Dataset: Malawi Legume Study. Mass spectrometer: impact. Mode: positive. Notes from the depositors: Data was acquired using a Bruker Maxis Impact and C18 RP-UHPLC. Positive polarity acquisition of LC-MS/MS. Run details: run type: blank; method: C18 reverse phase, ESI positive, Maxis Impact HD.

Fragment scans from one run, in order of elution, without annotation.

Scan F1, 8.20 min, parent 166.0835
VS (> 60 %): [124.086]
M (5–25 %): [104.992, 125.067, 125.084, 125.971, 148.091]
W (≤ 5 %): [83.060]

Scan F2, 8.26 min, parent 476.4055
VS (> 60 %): [476.402]
M (5–25 %): [80.947, 82.944, 94.067, 157.116, 184.887, 202.958, 213.151, 284.816, 338.109, 416.929, 429.742, 430.897, 473.278]
W (≤ 5 %): [363.175]

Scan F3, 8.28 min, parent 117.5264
VS (> 60 %): [94.945]
S (25–60 %): [76.929, 77.932, 107.021]

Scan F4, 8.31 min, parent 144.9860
VS (> 60 %): [121.966]
M (5–25 %): [85.036, 86.064, 104.045, 123.964, 142.004, 144.983]
W (≤ 5 %): [103.049, 116.964, 121.938, 126.966, 127.035, 137.984]

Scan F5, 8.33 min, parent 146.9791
VS (> 60 %): [123.964]
M (5–25 %): [82.939, 122.965, 133.962, 146.979]
W (≤ 5 %): [132.964]

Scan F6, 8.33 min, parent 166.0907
VS (> 60 %): [124.085]
S (25–60 %): [125.079]
M (5–25 %): [83.059, 107.065, 148.086]

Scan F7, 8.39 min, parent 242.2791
VS (> 60 %): [85.100, 162.094, 184.891]
S (25–60 %): [124.086, 163.114, 185.107, 228.896, 233.902]

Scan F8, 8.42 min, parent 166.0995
VS (> 60 %): [124.086, 166.097]
M (5–25 %): [80.947, 125.050, 125.091, 151.011]
W (≤ 5 %): [85.019, 107.053, 148.087]

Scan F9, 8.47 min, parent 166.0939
VS (> 60 %): [124.085]
M (5–25 %): [84.061, 107.964, 124.063, 125.080, 126.066, 138.096, 148.086, 149.090]

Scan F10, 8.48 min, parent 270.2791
VS (> 60 %): [270.276]
M (5–25 %): [143.004, 178.083, 189.110, 193.196, 196.097, 200.861, 211.019, 230.136]
W (≤ 5 %): [186.106, 240.120]

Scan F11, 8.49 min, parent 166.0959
VS (> 60 %): [124.087, 166.097]
M (5–25 %): [124.052, 125.073]
W (≤ 5 %): [83.062, 84.042, 144.029]

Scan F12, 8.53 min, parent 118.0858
VS (> 60 %): [118.087]
M (5–25 %): [113.952]

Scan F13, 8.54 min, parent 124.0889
VS (> 60 %): [124.087]
W (≤ 5 %): [83.061, 115.963, 116.967]

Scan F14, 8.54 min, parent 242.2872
VS (> 60 %): [242.283]
M (5–25 %): [85.104, 90.979, 107.968, 166.968, 191.865, 210.881, 215.117]

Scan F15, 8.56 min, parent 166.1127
VS (> 60 %): [124.085]
M (5–25 %): [121.075, 125.082, 148.086, 149.133, 150.064, 151.010]

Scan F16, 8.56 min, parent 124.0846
VS (> 60 %): [124.087]
W (≤ 5 %): [83.061, 116.967]

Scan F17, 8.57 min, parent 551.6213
VS (> 60 %): [298.343]
S (25–60 %): [162.916, 182.844, 200.123, 208.073, 215.113, 240.865, 291.782, 296.333, 346.877, 352.797, 366.781, 368.902, 445.896, 508.130, 508.891, 532.525, 536.503, 549.424, 549.951, 550.010]
M (5–25 %): [81.030, 157.083, 191.904, 211.149, 216.027, 301.099, 348.214, 403.745, 415.124, 463.704, 549.684]

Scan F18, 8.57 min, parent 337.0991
VS (> 60 %): [119.088, 138.904, 157.140, 201.012, 229.073, 318.079, 321.054, 326.203, 335.207, 335.344]
S (25–60 %): [153.158]

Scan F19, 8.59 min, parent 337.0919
VS (> 60 %): [81.066, 127.114, 235.126, 236.133, 268.142, 286.183, 310.902, 335.186, 335.294]
S (25–60 %): [80.948, 123.112, 169.035, 170.017, 222.031, 297.096, 328.905]

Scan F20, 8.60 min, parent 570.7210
VS (> 60 %): [570.720]
M (5–25 %): [81.031, 97.064, 140.068, 164.017, 186.125, 208.913, 247.828, 282.277, 284.297, 284.876, 300.285, 342.774, 369.172, 380.743, 401.807, 483.236, 508.873, 515.360, 551.709, 567.253, 567.639, 568.393, 568.581]
W (≤ 5 %): [80.949, 82.942, 165.051, 207.025, 268.241, 316.240, 323.866, 342.818, 370.192, 393.299, 400.061, 569.092]

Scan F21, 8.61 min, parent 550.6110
VS (> 60 %): [298.348]
S (25–60 %): [414.208, 535.513]
M (5–25 %): [117.090, 152.007, 163.854, 170.992, 176.033, 184.887, 186.905, 194.073, 202.904, 233.173, 265.110, 283.105, 296.273, 316.745, 337.094, 343.904, 346.800, 352.902, 409.158, 410.228, 415.781, 425.773, 434.776, 455.986, 464.334, 495.314, 510.711, 511.048, 525.318, 529.476, 547.357]

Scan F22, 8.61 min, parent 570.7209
VS (> 60 %): [570.721]
M (5–25 %): [139.155, 157.105, 184.891, 186.117, 189.162, 282.280, 409.266, 418.789]
W (≤ 5 %): [81.031, 168.043, 198.132, 233.177, 250.959, 268.270, 285.242, 317.861, 320.820, 331.199, 346.779, 368.772, 378.887, 411.245, 414.769, 459.324, 490.839, 510.960, 551.622, 567.327, 568.569]

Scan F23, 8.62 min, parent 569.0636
VS (> 60 %): [200.959, 226.953, 273.192, 282.278, 284.816, 291.218, 547.430]
S (25–60 %): [85.063, 95.085, 157.122, 182.191, 182.896, 209.079, 232.900, 281.068, 282.260, 285.815, 299.280, 300.291, 314.748, 326.063, 332.980, 346.786, 351.223, 352.771, 352.795, 353.809, 362.931, 371.239, 419.198, 424.303, 516.856, 517.954, 527.360, 535.389, 565.567]

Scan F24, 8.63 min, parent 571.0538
VS (> 60 %): [571.051]
M (5–25 %): [81.032, 184.893, 291.214, 487.815, 566.877, 568.573, 569.440]
W (≤ 5 %): [126.029, 175.130, 190.014, 215.140, 215.159, 227.795, 284.301, 284.816, 298.272, 300.297, 302.718, 309.311, 337.114, 342.740, 429.290, 432.993, 444.037, 471.275, 497.353, 560.890, 568.382, 568.482, 568.871, 569.294]

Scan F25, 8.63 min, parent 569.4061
VS (> 60 %): [117.092, 245.177, 429.282, 566.571, 566.615]
S (25–60 %): [81.026, 162.988, 168.046, 190.905, 191.888, 215.138, 216.141, 223.146, 271.181, 278.920, 282.277, 295.222, 310.308, 371.234, 380.742, 385.183, 402.854, 424.747, 452.818, 474.741, 525.670, 530.863, 532.601, 555.399, 565.235]

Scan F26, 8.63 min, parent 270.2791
VS (> 60 %): [270.279]
M (5–25 %): [101.059, 148.088, 151.147, 160.089, 174.070, 184.890, 197.095, 223.087, 228.123, 231.092, 244.978, 251.205, 254.248, 255.042]
W (≤ 5 %): [202.897]

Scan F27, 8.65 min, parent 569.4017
VS (> 60 %): [184.889, 186.124, 190.899, 282.279, 567.388]
S (25–60 %): [101.088, 104.991, 156.041, 208.145, 233.174, 244.170, 266.289, 283.276, 300.288, 310.315, 317.883, 331.225, 354.826, 405.363, 438.282, 525.864, 548.547]

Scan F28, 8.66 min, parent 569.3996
VS (> 60 %): [90.972, 157.104, 186.126, 284.818, 566.574]
S (25–60 %): [117.087, 147.053, 186.074, 215.147, 247.835, 253.172, 273.182, 282.283, 284.296, 300.292, 302.157, 302.210, 308.922, 309.337, 311.210, 436.839, 474.735, 510.342, 542.526, 553.456, 567.560]

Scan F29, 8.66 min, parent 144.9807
VS (> 60 %): [121.966]
M (5–25 %): [131.961, 144.982]
W (≤ 5 %): [103.956, 117.978, 121.880, 124.095, 128.109, 131.938]

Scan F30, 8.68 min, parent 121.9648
VS (> 60 %): [121.966]
M (5–25 %): [105.072]

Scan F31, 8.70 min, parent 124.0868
VS (> 60 %): [124.086]
W (≤ 5 %): [83.059]

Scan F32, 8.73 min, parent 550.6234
VS (> 60 %): [550.628]
M (5–25 %): [298.347]
W (≤ 5 %): [119.076, 123.085, 140.062, 158.957, 184.887, 191.897, 207.995, 226.965, 228.983, 240.808, 284.821, 286.817, 295.088, 299.350, 319.205, 320.980, 326.345, 345.119, 382.864, 397.087, 401.753, 423.839, 435.843, 446.719, 457.751, 487.852, 492.245, 501.429, 529.104, 537.037, 545.819, 547.327, 547.374, 548.973]

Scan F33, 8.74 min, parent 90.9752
VS (> 60 %): [88.004, 89.002]

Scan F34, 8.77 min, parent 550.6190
VS (> 60 %): [298.346]
S (25–60 %): [216.930]
M (5–25 %): [97.063, 135.126, 139.979, 151.991, 153.017, 169.030, 181.950, 184.885, 206.893, 211.096, 226.949, 280.298, 281.031, 283.290, 301.178, 309.250, 324.820, 337.203, 338.869, 352.814, 358.748, 364.884, 396.817, 490.038, 503.307, 503.814, 504.924, 525.017, 547.353, 548.574, 548.909]

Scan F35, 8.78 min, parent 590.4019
VS (> 60 %): [587.547, 590.399]
S (25–60 %): [588.553]
M (5–25 %): [80.946, 117.089, 128.950, 175.133, 184.883, 247.834, 267.839, 284.803, 310.304, 438.297, 456.852, 487.325, 519.697, 576.584, 587.476]
W (≤ 5 %): [82.945, 117.061, 141.121, 233.179, 244.173, 272.060, 273.203, 388.861, 389.251, 420.787, 478.751, 513.557, 526.284, 546.648, 554.667, 576.372, 587.395, 588.089]

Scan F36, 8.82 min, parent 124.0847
VS (> 60 %): [124.087]
W (≤ 5 %): [83.061, 108.064]

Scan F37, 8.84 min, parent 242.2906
VS (> 60 %): [84.042, 85.101, 107.971, 130.160, 176.099, 185.101, 197.998, 238.884]
S (25–60 %): [164.148, 182.136]

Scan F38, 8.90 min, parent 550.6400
VS (> 60 %): [298.350]
S (25–60 %): [184.890, 216.925, 298.316, 299.348, 548.386]
M (5–25 %): [80.947, 90.975, 125.932, 149.011, 163.149, 196.129, 205.160, 213.012, 217.137, 245.993, 256.154, 262.992, 296.331, 298.278, 307.019, 340.789, 343.779, 352.797, 362.823, 381.149, 384.752, 394.451, 412.821, 442.775, 478.106, 506.977, 533.664, 548.975]

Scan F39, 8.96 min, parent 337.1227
VS (> 60 %): [169.037, 184.889, 192.089, 335.186]
S (25–60 %): [126.026, 189.114, 190.899, 214.082, 214.866, 272.206, 279.198, 296.220, 321.249, 328.236]

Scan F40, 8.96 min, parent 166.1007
VS (> 60 %): [124.086, 166.097]
M (5–25 %): [82.965, 84.042, 125.071]
W (≤ 5 %): [82.028, 107.065, 110.083, 124.059, 125.107, 135.090, 147.092, 149.052, 150.072]
